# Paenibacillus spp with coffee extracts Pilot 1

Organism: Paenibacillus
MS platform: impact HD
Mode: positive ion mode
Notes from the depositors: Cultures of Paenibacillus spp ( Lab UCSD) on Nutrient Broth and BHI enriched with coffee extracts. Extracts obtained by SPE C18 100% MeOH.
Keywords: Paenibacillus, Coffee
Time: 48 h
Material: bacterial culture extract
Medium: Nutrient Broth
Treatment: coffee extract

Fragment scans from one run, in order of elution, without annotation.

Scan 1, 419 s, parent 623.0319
-----
104.9629 / 35
125.9661 / 47
184.8696 / 44
248.9000 / 34
267.9253 / 41
269.9258 / 53
270.9730 / 45
274.9211 / 34
287.9344 / 57
289.9295 / 100
290.9145 / 45
291.9264 / 57
309.9442 / 35
311.9395 / 41
329.9453 / 43
331.9458 / 140
333.9371 / 52
351.9551 / 64
353.9482 / 51
373.9588 / 35
393.9639 / 259
395.9577 / 80
411.9740 / 34
413.9749 / 84
414.9654 / 36
415.9676 / 137
455.9823 / 195
457.9774 / 72
475.9903 / 203
477.9852 / 397
478.9738 / 46
540.0052 / 999
541.0103 / 98
558.0167 / 389
621.4129 / 34
623.0304 / 639
-----

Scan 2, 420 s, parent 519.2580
-----
90.9464 / 21
104.9605 / 43
123.0903 / 57
128.9291 / 25
134.9769 / 28
166.9858 / 25
172.9573 / 31
176.0451 / 24
184.8690 / 118
185.8694 / 22
378.3248 / 21
444.3853 / 25
445.3891 / 23
517.3708 / 34
517.4583 / 36
519.2578 / 999
-----

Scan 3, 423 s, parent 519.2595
-----
64.9440 / 43
104.9643 / 42
123.0901 / 34
134.9801 / 20
184.8667 / 100
186.9748 / 23
228.9657 / 20
444.3750 / 30
445.3900 / 21
446.3847 / 22
517.3660 / 44
517.4716 / 17
519.2582 / 999
-----

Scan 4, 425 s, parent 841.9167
-----
99.0500 / 28
184.8699 / 30
228.9711 / 28
326.0464 / 35
438.2852 / 44
474.3103 / 30
496.3206 / 30
525.3398 / 40
533.0158 / 42
612.9161 / 30
728.9938 / 39
795.5524 / 42
796.5538 / 29
797.5503 / 36
798.2764 / 29
798.3405 / 27
822.2339 / 138
822.5673 / 173
822.9037 / 124
823.2394 / 76
823.5565 / 36
825.5701 / 144
825.8234 / 337
826.0702 / 190
826.2582 / 28
826.3214 / 138
826.5794 / 78
827.0692 / 36
839.4642 / 28
839.5810 / 28
840.0757 / 174
840.3319 / 386
841.9165 / 999
-----

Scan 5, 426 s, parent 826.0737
-----
115.0482 / 44
214.9535 / 50
240.9529 / 61
267.1656 / 42
268.9916 / 38
380.2368 / 41
380.7357 / 44
415.9414 / 46
435.2770 / 73
467.3138 / 38
493.3309 / 54
525.3403 / 52
607.3751 / 39
641.9379 / 45
685.4385 / 77
686.4328 / 129
687.4519 / 44
728.9959 / 40
757.5265 / 46
782.2737 / 43
782.5461 / 47
808.5535 / 47
811.8201 / 47
822.1761 / 66
822.2357 / 343
822.3286 / 39
822.5679 / 999
822.9025 / 512
823.0439 / 60
823.2402 / 412
823.5643 / 162
823.7874 / 52
823.9047 / 98
824.2393 / 40
826.0724 / 629
-----

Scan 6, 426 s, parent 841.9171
-----
80.9989 / 31
215.1284 / 33
254.9696 / 50
409.7668 / 36
438.2881 / 29
438.7850 / 31
525.3511 / 30
554.3708 / 62
612.4114 / 47
612.9142 / 36
648.7813 / 29
795.5446 / 30
796.7909 / 30
797.0474 / 36
797.2835 / 36
808.5405 / 34
808.7945 / 32
822.2275 / 97
822.5693 / 176
822.9050 / 115
823.0549 / 41
823.2449 / 35
823.5784 / 46
825.5723 / 160
825.8243 / 348
826.0714 / 344
826.3280 / 177
826.5709 / 93
837.3309 / 31
838.3113 / 29
839.5966 / 53
839.8307 / 44
840.0815 / 250
840.2211 / 31
840.3358 / 479
841.9167 / 999
-----

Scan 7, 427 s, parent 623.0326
-----
125.9629 / 44
184.8684 / 78
186.9756 / 63
204.9580 / 65
245.9215 / 72
269.9284 / 77
270.9771 / 42
274.9231 / 52
287.9332 / 39
289.9337 / 73
290.9139 / 42
291.9260 / 58
331.9398 / 84
334.9256 / 39
349.9562 / 50
351.9507 / 87
352.9323 / 47
353.9462 / 94
373.9582 / 88
393.9646 / 258
395.9634 / 52
411.9725 / 62
413.9689 / 114
415.9651 / 147
455.9814 / 248
457.9778 / 97
475.9882 / 305
477.9823 / 312
478.9922 / 52
540.0026 / 999
541.0041 / 72
558.0171 / 365
559.0169 / 45
620.4095 / 47
621.4135 / 42
623.0327 / 840
-----

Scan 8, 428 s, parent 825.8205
-----
104.9637 / 54
165.0922 / 42
176.0496 / 43
184.8744 / 44
186.9750 / 53
240.9562 / 50
254.9784 / 41
438.2805 / 43
473.3037 / 46
493.3235 / 141
496.8240 / 47
525.3492 / 74
583.8919 / 76
609.7532 / 46
612.4060 / 62
641.4326 / 62
685.4358 / 84
686.4494 / 69
737.4927 / 44
778.1931 / 41
782.8040 / 73
791.7280 / 43
809.2950 / 50
822.2325 / 520
822.5714 / 954
822.9021 / 723
823.0622 / 60
823.2417 / 385
823.3066 / 53
823.3514 / 67
823.5721 / 221
823.7978 / 54
823.9315 / 80
824.0553 / 61
824.3064 / 53
825.8186 / 999
-----

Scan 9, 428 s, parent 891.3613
-----
158.9428 / 10
186.9744 / 10
214.9466 / 8
228.9696 / 11
240.9472 / 7
268.9874 / 8
415.1379 / 63
416.1409 / 15
499.1972 / 15
841.9275 / 22
842.2543 / 21
842.5774 / 10
855.0989 / 9
891.3573 / 999
-----

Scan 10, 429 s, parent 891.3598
-----
184.8718 / 6
415.1393 / 68
416.1451 / 14
417.1439 / 5
499.1962 / 13
825.5626 / 7
840.3359 / 7
841.5814 / 9
841.9178 / 14
842.2598 / 8
860.9407 / 6
889.4852 / 5
891.3585 / 999
-----

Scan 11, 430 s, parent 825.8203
-----
240.9534 / 46
435.9523 / 43
467.3012 / 43
473.9763 / 86
493.3218 / 77
513.0062 / 41
532.0178 / 60
583.3818 / 40
583.8998 / 61
590.3937 / 41
612.4162 / 62
676.4388 / 41
686.4424 / 85
699.4741 / 47
786.5390 / 47
787.5374 / 52
808.5646 / 58
822.2355 / 495
822.5711 / 999
822.9052 / 714
823.0476 / 59
823.1313 / 41
823.2368 / 462
823.3086 / 88
823.5781 / 167
824.0506 / 44
824.2516 / 51
825.8248 / 842
-----

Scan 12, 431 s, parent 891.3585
-----
184.8701 / 7
228.9645 / 7
415.1362 / 46
416.1432 / 14
499.1954 / 9
825.8311 / 10
841.5796 / 22
841.9130 / 17
842.2478 / 24
842.5886 / 17
842.9353 / 7
879.4048 / 8
887.6058 / 11
888.1113 / 7
891.3602 / 999
-----
